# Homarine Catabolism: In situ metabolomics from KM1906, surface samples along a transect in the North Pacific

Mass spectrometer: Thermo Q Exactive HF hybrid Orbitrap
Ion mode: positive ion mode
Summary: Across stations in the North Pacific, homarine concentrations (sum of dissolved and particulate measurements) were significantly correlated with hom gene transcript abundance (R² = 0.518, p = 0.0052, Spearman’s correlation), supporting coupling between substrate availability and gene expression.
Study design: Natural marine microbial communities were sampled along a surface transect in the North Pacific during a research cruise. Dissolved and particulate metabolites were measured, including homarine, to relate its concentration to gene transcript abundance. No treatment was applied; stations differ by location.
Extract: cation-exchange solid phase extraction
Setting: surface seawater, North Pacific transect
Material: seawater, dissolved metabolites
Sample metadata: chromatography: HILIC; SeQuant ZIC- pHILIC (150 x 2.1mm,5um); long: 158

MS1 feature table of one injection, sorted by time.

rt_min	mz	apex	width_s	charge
1.71	82.066	3.3e4	16	-
1.71	223.133	3.0e4	10	-
1.71	195.102	2.8e4	11	-
1.71	221.175	2.7e4	6	-
1.71	222.133	2.6e4	7	-
1.71	193.159	2.3e4	11	-
1.72	197.117	6.3e4	17	-
1.72	145.122	5.8e4	8	-
1.72	157.086	5.4e4	8	-
1.72	232.191	5.4e4	11	-
1.72	226.144	5.2e4	37	-
1.72	177.112	4.9e4	13	-
1.72	181.086	4.7e4	12	-
1.72	215.164	4.2e4	16	-
1.72	246.207	4.1e4	8	-
1.72	170.154	4.0e4	19	-
1.72	233.175	3.8e4	17	-
1.72	302.233	3.5e4	8	-
1.72	151.076	3.3e4	8	-
1.72	302.196	3.2e4	13	-
1.72	304.212	2.6e4	14	-
1.72	242.175	2.4e4	15	-
1.72	267.159	2.3e4	13	-
1.74	174.113	7.0e4	11	-
1.74	123.044	6.0e4	7	-
1.74	93.070	5.4e4	24	-
1.74	133.101	5.2e4	9	-
1.74	252.067	4.8e4	5	-
1.74	288.217	4.7e4	17	-
1.74	207.138	4.7e4	18	-
1.74	159.031	4.5e4	14	-
1.74	268.155	4.3e4	11	-
1.74	199.097	4.0e4	10	-
1.74	203.107	3.8e4	12	-
1.74	335.979	3.7e4	36	-
1.74	290.196	3.4e4	24	-
1.74	227.352	3.4e4	12	-
1.74	210.149	3.2e4	18	-
1.74	304.248	3.1e4	8	-
1.74	680.481	3.0e4	23	-
1.74	254.175	3.0e4	14	-
1.74	178.086	2.7e4	14	-
1.74	117.111	2.6e4	8	-
1.74	160.023	2.6e4	28	-
1.75	182.081	7.5e4	6	-
1.75	164.107	6.3e4	15	-
1.75	114.105	5.1e4	12	-
1.75	218.175	4.5e4	11	-
1.75	136.112	4.1e4	14	-
1.75	147.081	3.6e4	36	-
1.75	188.165	3.1e4	8	-
1.75	222.149	2.6e4	5	-
1.75	190.144	2.5e4	12	-
1.77	140.071	5.8e4	5	-
1.77	99.045	5.0e4	15	-
1.77	236.186	4.8e4	12	-
1.77	188.107	4.6e4	5	-
1.77	208.128	4.5e4	242	-
1.77	194.139	3.9e4	12	-
1.77	127.112	3.8e4	14	-
1.77	210.134	3.4e4	12	-
1.77	179.107	3.4e4	19	-
1.77	198.128	2.6e4	33	-
1.77	264.160	2.3e4	9	-
1.78	93.041	6.7e4	14	-
1.78	189.113	6.0e4	32	-
1.78	145.134	5.2e4	11	-
1.78	173.117	3.8e4	15	-
1.78	99.081	3.5e4	19	-
1.78	123.934	2.0e4	8	-
1.80	227.164	5.8e4	17	-
1.80	137.096	5.1e4	21	-
1.80	174.149	4.6e4	6	-
1.80	201.112	3.6e4	14	-
1.80	177.127	3.6e4	23	-
1.80	203.139	3.5e4	9	-
1.80	304.176	3.3e4	25	-
1.80	93.045	3.3e4	58	-
1.80	192.102	3.0e4	12	-
1.80	244.263	2.4e4	7	-
1.81	81.071	4.8e4	21	-
1.81	232.155	4.7e4	23	-
1.81	229.144	4.4e4	16	-
1.81	381.348	4.3e4	6	-
1.81	204.123	4.2e4	16	-
1.81	227.347	4.1e4	16	-
1.81	209.139	3.9e4	6	-
1.81	254.223	3.8e4	9	-
1.81	300.170	3.5e4	11	-
1.81	217.191	3.4e4	7	-
1.81	252.145	3.4e4	6	-
1.81	113.096	3.0e4	7	-
1.83	237.196	6.8e4	10	-
1.83	176.107	5.8e4	12	-
1.83	476.307	4.7e4	9	-
1.83	239.212	4.6e4	11	-
1.83	160.133	4.5e4	22	-
1.83	86.097	4.3e4	12	-
1.83	184.820	3.9e4	11	-
1.83	208.133	3.8e4	13	-
1.83	124.112	3.8e4	20	-
1.83	243.243	3.5e4	12	-
1.83	318.239	3.5e4	9	-
1.83	72.045	3.5e4	16	-
1.83	134.097	3.2e4	22	-
1.83	71.050	2.6e4	19	-
1.84	135.097	5.4e4	8	-
1.84	708.512	4.0e4	40	-
1.84	165.102	3.9e4	8	-
1.84	399.109	3.6e4	18	-
1.84	183.522	3.4e4	8	-
1.84	212.128	3.4e4	22	-
1.84	318.028	2.9e4	21	-
1.86	121.102	7.3e4	30	-
1.86	182.118	5.2e4	37	-
1.86	138.055	4.3e4	6	-
1.86	157.170	3.9e4	37	-
1.86	264.069	3.6e4	6	-
1.86	388.212	3.5e4	43	-
1.86	73.029	3.1e4	4	-
1.86	138.066	3.0e4	14	-
1.86	84.058	2.3e4	5	-
1.86	474.894	2.2e4	13	-
1.88	302.185	5.3e4	7	-
1.88	340.268	5.2e4	43	-
1.88	286.213	4.1e4	14	-
1.88	133.084	3.5e4	15	-
1.88	208.170	3.2e4	10	-
1.88	159.102	3.1e4	7	-
1.88	184.302	2.9e4	5	-
1.88	305.173	2.8e4	6	-
1.88	140.144	2.7e4	29	-
1.88	144.928	2.5e4	17	-
1.88	314.148	2.0e4	7	-
1.89	348.248	6.1e4	7	-
1.89	286.157	5.1e4	10	-
1.89	314.181	4.8e4	5	-
1.89	327.202	4.8e4	5	-
1.89	242.223	4.2e4	11	-
1.89	240.066	4.2e4	6	-
1.89	324.167	3.9e4	10	-
1.89	196.097	3.0e4	21	-
1.89	212.212	2.9e4	88	-
1.89	301.178	2.8e4	9	-
1.89	199.049	2.7e4	20	-
1.89	254.175	2.7e4	7	-
1.89	343.215	2.5e4	9	-
1.89	204.160	2.5e4	8	-
1.91	152.107	6.8e4	15	-
1.91	345.169	6.3e4	9	-
1.91	369.135	6.2e4	28	-
1.91	122.060	4.5e4	9	-
1.91	127.076	4.5e4	28	-
1.91	222.091	3.5e4	14	-
1.91	120.081	2.8e4	12	-
1.91	69.045	2.6e4	24	-
1.92	144.081	6.7e4	10	-
1.92	133.086	6.3e4	6	-
1.92	166.123	4.6e4	22	-
1.92	158.097	3.5e4	17	-
1.92	324.217	3.2e4	17	-
1.92	96.056	3.1e4	13	-
1.92	299.162	3.0e4	11	-
1.92	222.149	2.4e4	8	-
1.92	161.060	2.3e4	8	-
1.94	140.107	7.3e4	32	-
1.94	227.343	3.0e4	12	-
1.94	84.058	2.7e4	15	-
1.95	121.029	5.0e4	7	-
1.95	158.060	2.6e4	7	-
1.95	219.048	2.3e4	7	-
1.97	229.155	6.5e4	9	-
1.97	298.157	5.9e4	10	-
1.97	220.097	5.1e4	9	-
1.97	199.144	3.8e4	17	-
1.97	117.111	2.7e4	72	-
1.97	270.155	2.6e4	5	-
1.97	243.207	2.4e4	18	-
1.97	192.160	2.0e4	6	-
1.97	250.052	1.9e4	8	-
1.97	180.175	1.7e4	5	-
1.98	209.139	4.7e4	6	-
1.98	125.082	2.8e4	7	-
1.98	137.060	2.8e4	6	-
1.98	285.148	2.4e4	8	-
1.98	126.075	2.2e4	10	-
1.98	240.233	1.8e4	7	-
1.98	112.087	1.7e4	8	-
2.00	150.085	2.6e4	6	-
2.00	131.086	2.1e4	12	-
2.01	225.110	4.9e4	8	-
2.01	198.055	3.1e4	14	-
2.01	185.165	2.9e4	20	-
2.01	179.107	1.6e4	6	-
2.03	220.155	5.7e4	8	-
2.03	85.065	5.4e4	9	-
2.03	203.139	1.4e4	5	-
2.04	171.055	3.0e4	5	-
2.04	145.076	2.6e4	13	-
2.04	262.144	2.6e4	26	-
